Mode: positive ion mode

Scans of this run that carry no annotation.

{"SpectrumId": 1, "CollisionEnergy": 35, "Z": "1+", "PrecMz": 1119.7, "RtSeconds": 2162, "m_z": [485.0,610.2,706.3,753.6,759.2,769.6,795.6,796.2,813.1,814.3,877.6,896.7,906.8,957.1,963.6,1008.6,1043.4,1047.1,1091.9], "relInt": [13.8,14.3,22.7,6.6,22.1,41.2,21.3,41.9,90.0,100.0,40.7,7.1,8.5,34.8,33.1,15.1,47.2,26.5,10.5]}

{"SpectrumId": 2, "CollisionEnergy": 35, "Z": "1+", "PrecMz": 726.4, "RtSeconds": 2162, "m_z": [259.4,309.5,313.0,318.0,333.2,353.4,354.3,387.4,500.6,520.2,521.5,576.4,586.3,596.4,609.3,613.5,614.5,627.4,628.3,631.5,637.5,638.9,663.4,676.7,682.0,694.4,703.2,707.2,708.4,709.8], "relInt": [5.7,10.3,13.3,4.6,31.4,10.4,4.9,7.4,9.9,6.5,9.5,6.1,8.5,35.2,20.6,87.5,24.7,100.0,30.6,4.6,7.0,14.0,4.7,7.6,7.5,6.9,6.2,31.6,19.5,5.1]}

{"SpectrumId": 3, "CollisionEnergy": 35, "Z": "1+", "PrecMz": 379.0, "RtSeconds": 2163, "m_z": [309.9,310.9], "relInt": [28.5,100.0]}

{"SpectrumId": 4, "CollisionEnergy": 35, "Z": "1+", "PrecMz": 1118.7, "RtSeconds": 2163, "m_z": [485.3,609.1,793.1,794.4,816.6,848.9,956.3,1033.6,1100.8], "relInt": [58.0,22.5,46.6,24.4,30.2,47.2,58.2,52.2,100.0]}

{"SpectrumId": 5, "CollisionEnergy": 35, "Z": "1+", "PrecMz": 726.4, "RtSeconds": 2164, "m_z": [225.2,264.4,315.3,316.2,318.5,329.0,333.2,382.7,451.5,465.4,485.9,503.1,515.3,527.3,541.5,546.0,563.3,569.9,585.4,596.5,597.6,608.3,609.3,613.4,614.4,627.6,628.5,647.2,672.4,673.3,682.4,685.4,693.3,707.2,708.2,709.7], "relInt": [10.9,4.9,9.6,8.6,9.9,4.9,37.9,6.2,4.7,17.6,13.3,11.7,4.6,7.7,15.6,8.5,24.1,5.0,10.2,68.6,21.4,5.1,24.2,100.0,19.1,78.8,13.7,22.4,10.8,5.2,5.8,4.8,22.1,14.6,74.2,12.3]}

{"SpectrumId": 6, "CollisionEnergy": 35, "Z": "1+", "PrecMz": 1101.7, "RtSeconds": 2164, "m_z": [339.3,485.3,486.2,504.2,607.3,647.4,665.3,891.2,892.3,1043.6,1083.6], "relInt": [5.1,16.7,6.2,4.0,10.7,25.4,100.0,5.1,7.9,13.0,27.4]}

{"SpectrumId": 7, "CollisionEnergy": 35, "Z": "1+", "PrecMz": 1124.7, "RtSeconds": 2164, "m_z": [994.5,995.6,1065.6,1066.6,1096.7,1105.6,1106.7], "relInt": [5.7,7.3,72.8,100.0,4.7,15.1,25.4]}

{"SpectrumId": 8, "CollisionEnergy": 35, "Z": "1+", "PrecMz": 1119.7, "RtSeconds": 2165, "m_z": [434.9,469.4,609.2,669.4,759.6,795.5,830.5,831.7,903.5,957.3,962.8,1008.4,1009.7,1034.9,1075.8,1089.3,1101.5], "relInt": [37.5,34.6,9.3,44.4,19.4,13.8,28.3,48.4,19.4,27.3,87.7,74.1,19.6,34.3,51.2,100.0,75.7]}

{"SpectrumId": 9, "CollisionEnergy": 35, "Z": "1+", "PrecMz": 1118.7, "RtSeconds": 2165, "m_z": [909.5,922.4,937.8,956.8], "relInt": [36.8,21.1,100.0,37.1]}

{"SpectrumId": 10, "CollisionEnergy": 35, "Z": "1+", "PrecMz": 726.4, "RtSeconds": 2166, "m_z": [293.3,317.2,333.0,334.3,336.3,371.3,372.5,378.5,413.3,442.1,475.4,528.4,543.5,552.4,557.4,596.5,609.9,611.6,612.9,613.6,614.6,627.4,628.9,640.4,645.8,661.1,680.1,685.4,690.4,702.7,707.0,707.7,708.5,709.3], "relInt": [11.6,18.0,43.2,5.7,6.0,19.9,16.0,5.9,4.3,4.4,4.1,15.6,4.1,4.5,7.3,34.1,19.4,4.0,15.3,100.0,28.3,69.9,5.8,5.5,5.5,4.7,10.2,5.3,6.6,16.4,5.6,22.0,31.6,5.5]}

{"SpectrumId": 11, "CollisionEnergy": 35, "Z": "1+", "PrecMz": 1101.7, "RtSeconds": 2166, "m_z": [339.2,485.2,486.3,504.2,514.3,607.3,647.2,665.3,891.3,892.4,970.5,1043.4,1083.6], "relInt": [5.2,18.5,9.0,5.2,4.5,10.6,31.9,100.0,8.0,4.4,5.6,18.4,25.8]}

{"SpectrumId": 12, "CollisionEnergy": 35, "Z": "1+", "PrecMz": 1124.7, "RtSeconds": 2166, "m_z": [994.6,995.7,1065.7,1066.6,1105.7,1106.6], "relInt": [7.8,7.9,92.1,100.0,20.2,24.9]}

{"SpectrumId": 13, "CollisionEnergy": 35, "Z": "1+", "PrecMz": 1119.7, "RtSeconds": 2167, "m_z": [602.5,681.5,810.1,811.6,957.1,990.3,1021.5], "relInt": [51.3,55.4,100.0,97.2,56.4,39.1,38.7]}

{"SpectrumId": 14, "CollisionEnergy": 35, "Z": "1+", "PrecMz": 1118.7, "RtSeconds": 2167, "m_z": [610.4,620.4,680.3,694.1,805.7,809.4,827.6,956.6,999.7], "relInt": [23.7,31.4,27.2,28.9,32.7,100.0,50.9,23.7,27.3]}

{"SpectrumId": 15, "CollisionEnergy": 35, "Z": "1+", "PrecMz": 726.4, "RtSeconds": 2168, "m_z": [235.1,318.2,333.1,347.3,353.2,355.5,372.5,445.1,451.0,453.3,461.4,469.2,470.3,487.2,514.0,527.3,539.9,571.0,582.3,596.6,598.3,608.4,613.2,614.2,627.3,628.3,631.6,645.7,685.2,696.3,697.5,703.0,704.0,707.0,708.2,711.4], "relInt": [4.3,20.3,18.3,7.7,6.5,5.0,5.4,6.3,6.2,7.4,8.4,6.5,7.3,6.5,8.9,7.1,24.6,14.0,19.1,40.5,6.3,4.3,100.0,10.7,67.8,26.6,7.4,10.0,48.2,13.5,9.2,21.5,19.3,26.7,35.3,4.8]}

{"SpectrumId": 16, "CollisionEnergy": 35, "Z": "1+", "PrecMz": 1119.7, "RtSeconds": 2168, "m_z": [429.2,609.2,722.4,742.4,744.2,764.0,777.5,795.4,799.3,827.2,829.5,863.6,957.7,1008.7,1047.6,1091.9,1101.3,1101.9], "relInt": [27.4,94.9,79.0,32.7,14.8,12.7,41.9,32.4,29.6,47.9,100.0,38.9,49.6,35.3,48.1,59.1,76.5,57.7]}

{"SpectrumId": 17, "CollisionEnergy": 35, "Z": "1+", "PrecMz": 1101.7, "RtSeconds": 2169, "m_z": [339.1,485.3,486.2,607.3,647.3,665.2,891.4,892.3,970.5,988.5,1043.3,1083.6], "relInt": [4.9,14.1,8.3,10.1,28.7,100.0,7.5,4.5,4.7,4.4,15.5,27.5]}

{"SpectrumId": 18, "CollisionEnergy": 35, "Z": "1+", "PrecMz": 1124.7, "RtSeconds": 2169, "m_z": [994.6,995.6,1065.7,1066.6,1105.6,1106.6], "relInt": [4.9,6.8,60.8,100.0,13.2,25.3]}

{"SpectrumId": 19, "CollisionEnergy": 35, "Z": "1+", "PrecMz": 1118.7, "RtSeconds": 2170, "m_z": [465.4,509.4,583.7,609.6,747.9,938.2,971.4,1040.5], "relInt": [100.0,52.0,96.2,42.3,67.9,70.1,54.5,71.0]}

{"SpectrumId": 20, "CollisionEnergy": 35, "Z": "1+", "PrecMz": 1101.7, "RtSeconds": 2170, "m_z": [339.2,485.2,486.3,504.3,607.4,647.3,665.2,891.4,892.3,970.3,1043.5,1083.6], "relInt": [6.1,19.2,11.3,5.8,9.2,25.0,100.0,9.3,9.2,8.0,25.7,25.3]}

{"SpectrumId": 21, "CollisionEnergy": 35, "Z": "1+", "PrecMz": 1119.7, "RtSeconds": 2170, "m_z": [421.3,453.4,660.9,741.5,807.7,827.4,829.9,837.0,877.6,894.6,957.7,1031.6,1047.6,1061.5,1072.9,1083.4,1091.5], "relInt": [7.6,9.6,13.0,63.2,15.9,20.4,100.0,79.1,8.2,65.1,10.3,53.2,54.5,15.7,16.2,29.5,22.4]}

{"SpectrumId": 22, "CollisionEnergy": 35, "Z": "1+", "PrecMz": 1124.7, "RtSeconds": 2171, "m_z": [994.6,995.6,1038.7,1065.6,1066.6,1105.8,1106.7], "relInt": [5.0,7.6,4.4,68.8,100.0,19.8,19.5]}

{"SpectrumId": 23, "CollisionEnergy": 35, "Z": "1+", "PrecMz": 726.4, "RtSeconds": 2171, "m_z": [229.2,261.4,317.5,331.2,332.3,333.4,334.4,341.4,371.4,394.1,433.4,454.4,455.2,463.5,479.6,485.4,486.8,513.4,538.4,555.2,557.9,596.6,609.4,611.0,613.3,614.5,627.4,628.6,631.9,636.3,685.5,694.9,707.4,708.3,709.4], "relInt": [7.4,5.5,14.5,16.0,14.7,18.6,11.0,9.1,8.4,6.7,13.7,14.3,19.3,11.5,14.8,5.3,9.5,10.3,7.7,4.2,9.6,32.8,37.3,8.9,48.1,6.2,100.0,37.0,4.8,4.4,25.1,6.0,15.0,35.0,4.1]}

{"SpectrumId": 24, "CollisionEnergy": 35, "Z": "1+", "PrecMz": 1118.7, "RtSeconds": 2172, "m_z": [431.8,501.6,609.4,793.5,809.5,840.2,847.1,856.3,940.7], "relInt": [9.4,19.2,89.5,30.5,22.3,27.7,100.0,17.3,55.9]}

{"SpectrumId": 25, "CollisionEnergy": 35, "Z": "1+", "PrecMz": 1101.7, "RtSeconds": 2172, "m_z": [339.3,485.2,486.3,504.3,607.3,647.3,665.3,891.5,892.4,970.4,988.4,1043.4,1083.7], "relInt": [5.2,17.8,8.0,4.7,12.6,26.2,100.0,9.2,5.3,6.5,4.6,18.3,26.2]}

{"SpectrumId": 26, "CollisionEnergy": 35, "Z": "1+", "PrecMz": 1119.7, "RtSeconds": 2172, "m_z": [610.9,649.5,665.5,749.4,780.1,810.6,903.3,957.4,962.7,985.6,1083.5,1091.7,1101.3], "relInt": [5.4,43.6,18.9,38.6,9.7,8.5,10.2,100.0,15.8,35.0,8.5,15.1,28.4]}

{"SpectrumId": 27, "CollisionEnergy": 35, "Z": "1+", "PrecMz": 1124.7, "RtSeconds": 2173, "m_z": [994.5,995.7,1038.6,1065.7,1066.6,1105.7,1106.6], "relInt": [8.3,6.9,4.2,100.0,98.7,23.6,22.2]}

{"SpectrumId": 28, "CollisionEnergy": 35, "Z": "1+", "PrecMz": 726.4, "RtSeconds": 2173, "m_z": [220.0,227.4,289.2,333.1,335.3,371.5,397.3,412.4,415.3,417.4,419.2,427.4,439.4,444.9,469.1,470.5,481.6,544.2,551.2,564.3,595.4,596.6,597.3,608.4,609.3,613.4,614.6,627.2,627.9,628.5,645.6,682.1,686.5,695.2,707.6,708.6], "relInt": [12.8,15.6,9.9,17.0,9.7,31.0,7.1,9.0,8.1,16.5,10.7,8.0,18.6,9.7,14.8,7.1,10.9,10.5,11.1,7.6,6.8,69.4,7.9,18.7,52.9,100.0,7.8,64.7,23.3,16.5,12.1,6.2,9.1,10.1,30.0,30.5]}

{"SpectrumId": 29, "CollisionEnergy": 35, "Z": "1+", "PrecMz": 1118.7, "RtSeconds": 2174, "m_z": [609.5,682.4,795.1,932.2,986.7,1007.3,1089.6,1100.8], "relInt": [52.6,62.1,52.6,52.7,100.0,71.3,99.5,94.6]}

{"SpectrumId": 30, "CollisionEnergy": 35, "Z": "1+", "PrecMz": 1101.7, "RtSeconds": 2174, "m_z": [339.1,485.2,486.3,504.3,598.3,607.3,647.3,665.3,745.3,891.4,892.5,970.4,988.5,1043.0,1043.6,1083.6], "relInt": [4.9,16.3,5.6,5.3,4.6,8.7,27.5,100.0,4.1,7.5,7.2,4.1,4.8,5.8,18.0,27.8]}

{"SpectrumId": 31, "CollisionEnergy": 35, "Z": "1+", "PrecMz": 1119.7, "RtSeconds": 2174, "m_z": [485.1,488.3,493.2,571.4,608.4,610.5,616.9,666.8,669.4,682.2,766.5,830.5,947.1,948.5,1009.6,1014.7,1038.7,1091.8,1092.8], "relInt": [8.8,27.4,15.8,5.9,60.2,29.2,9.3,18.2,11.4,25.7,63.3,100.0,24.6,10.3,20.6,9.5,27.4,14.4,6.4]}

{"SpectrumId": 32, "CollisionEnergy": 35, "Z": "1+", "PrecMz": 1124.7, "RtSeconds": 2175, "m_z": [994.5,995.6,1065.7,1066.6,1095.7,1105.6,1106.6], "relInt": [7.6,6.4,100.0,90.3,4.2,23.4,21.3]}

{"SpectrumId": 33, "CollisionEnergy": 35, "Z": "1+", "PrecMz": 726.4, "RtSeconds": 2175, "m_z": [248.9,279.2,296.3,297.4,313.5,315.3,318.4,327.2,329.4,333.2,335.1,342.6,445.4,447.1,451.2,468.4,469.4,488.3,537.7,563.0,584.2,596.3,597.3,609.4,613.3,614.5,627.6,628.3,640.3,652.5,682.5,684.4,685.6,703.1,707.2,708.2], "relInt": [5.2,11.3,6.6,6.6,9.8,11.0,19.3,8.0,10.9,35.1,6.2,10.4,9.2,8.9,10.8,25.2,12.2,8.7,9.4,12.6,10.1,24.8,16.5,57.1,100.0,46.1,84.5,5.5,13.4,17.7,5.3,6.1,15.6,20.8,12.7,52.1]}

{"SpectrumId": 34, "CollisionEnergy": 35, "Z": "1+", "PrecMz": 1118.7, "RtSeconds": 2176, "m_z": [454.1,475.7,486.0,501.3,829.7,1019.0], "relInt": [29.6,98.7,23.7,37.5,100.0,69.0]}

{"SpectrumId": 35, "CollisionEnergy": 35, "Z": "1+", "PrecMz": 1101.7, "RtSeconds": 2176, "m_z": [339.2,485.3,486.3,504.2,607.2,647.3,665.2,891.3,892.4,970.4,988.4,1043.5,1083.6], "relInt": [4.8,15.8,8.0,4.3,8.0,30.2,100.0,7.2,6.0,6.7,5.4,16.8,33.5]}

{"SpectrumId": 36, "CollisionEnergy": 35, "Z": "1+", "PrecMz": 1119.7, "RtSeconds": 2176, "m_z": [609.2,666.0,721.9,786.8,811.0,827.7,893.2,904.9,957.5,991.4,1040.3,1046.0,1069.7,1076.9], "relInt": [18.2,11.5,10.7,44.9,100.0,21.9,23.8,25.6,42.8,19.0,85.4,68.8,78.3,24.8]}

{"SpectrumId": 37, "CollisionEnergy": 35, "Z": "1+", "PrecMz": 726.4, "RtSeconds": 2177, "m_z": [272.2,289.4,290.3,317.3,318.2,333.2,353.2,371.3,432.4,463.0,467.3,469.3,487.4,512.4,545.9,563.6,584.5,595.7,596.5,597.9,608.4,609.5,612.7,613.5,614.4,627.4,628.5,633.4,685.6,694.4,703.3,707.1,708.0,708.6,714.5,726.3], "relInt": [5.1,5.8,4.4,13.9,4.1,19.7,7.2,6.2,4.4,9.0,9.1,9.8,5.4,4.0,8.9,7.1,8.6,8.6,65.3,4.7,8.3,6.3,12.9,100.0,35.1,74.3,9.4,5.0,14.8,11.2,5.7,4.6,31.8,23.1,11.2,14.4]}

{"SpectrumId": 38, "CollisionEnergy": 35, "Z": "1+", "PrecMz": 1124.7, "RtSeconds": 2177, "m_z": [994.7,995.6,1038.6,1065.6,1066.6,1105.6,1106.7], "relInt": [7.0,6.0,4.1,99.9,100.0,21.2,23.0]}

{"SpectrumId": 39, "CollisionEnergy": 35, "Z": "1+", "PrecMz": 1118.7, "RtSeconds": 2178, "m_z": [372.8,822.1,858.5,905.5,956.3,962.9,1043.8,1049.4,1091.7,1101.9], "relInt": [36.1,15.2,28.5,55.8,41.6,23.3,21.7,23.9,100.0,29.3]}

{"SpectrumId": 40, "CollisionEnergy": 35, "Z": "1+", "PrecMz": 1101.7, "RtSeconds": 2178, "m_z": [339.2,485.3,486.2,504.2,536.1,607.3,632.4,647.3,665.2,745.4,891.4,892.5,970.6,988.4,1043.5,1083.6], "relInt": [7.5,19.4,8.6,4.7,4.6,8.5,5.8,32.6,100.0,4.2,11.1,6.5,6.6,4.6,17.0,28.5]}
